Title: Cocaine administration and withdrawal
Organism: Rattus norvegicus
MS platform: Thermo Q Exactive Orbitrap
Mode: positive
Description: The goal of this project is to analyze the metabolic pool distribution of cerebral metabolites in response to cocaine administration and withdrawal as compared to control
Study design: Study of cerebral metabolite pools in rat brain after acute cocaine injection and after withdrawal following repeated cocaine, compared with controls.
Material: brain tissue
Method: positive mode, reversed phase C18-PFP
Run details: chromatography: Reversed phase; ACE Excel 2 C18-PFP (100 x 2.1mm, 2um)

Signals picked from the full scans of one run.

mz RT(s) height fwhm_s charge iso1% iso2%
563.3 135 7.4e4 4 1 52 -
295.1 136 6.6e4 2 - - -
612.3 136 1.6e5 2 - - -
494.8 136 8.5e4 2 - - -
441.8 136 4.3e4 2 - - -
596.6 136 4.0e4 2 1 37 -
95.8 136 7.3e4 4 - - -
225.1 136 5.1e4 2 - - -
229.2 137 4.9e4 2 - - -
600.9 137 4.2e4 4 - - -
460.5 137 4.2e4 2 - - -
650.6 137 6.5e4 2 1 45 -
866.9 137 5.1e4 2 - - -
150.1 137 4.8e4 2 - - -
867.5 138 5.8e4 2 - - -
491.8 138 4.8e4 2 - - -
324.3 138 4.3e4 2 - - -
354.2 138 4.1e4 2 - - -
722.3 138 7.1e4 2 - - -
630.7 138 4.1e4 4 - - -
361.7 139 1.5e5 2 - - -
709.9 139 5.0e4 2 - - -
856.3 139 4.0e4 4 - - -
611.9 139 1.6e5 3 - - -
221.3 139 1.2e5 7 - - -
448.2 139 5.5e4 2 - - -
525.0 139 5.2e4 3 - - -
886.9 139 4.2e4 2 - - -
253.3 139 1.5e5 6 - - -
683.9 139 8.1e4 2 1 19 -
582.3 139 6.6e4 2 - - -
364.2 139 5.1e4 2 1 34 -
300.4 140 9.9e4 2 - - -
363.3 140 7.5e4 3 - - -
206.1 140 8.1e4 2 - - -
483.8 140 5.9e4 3 - - -
281.3 140 5.5e4 3 - - -
450.4 140 4.4e4 4 - - -
194.1 140 4.7e4 5 - - -
460.2 141 6.1e4 2 - - -
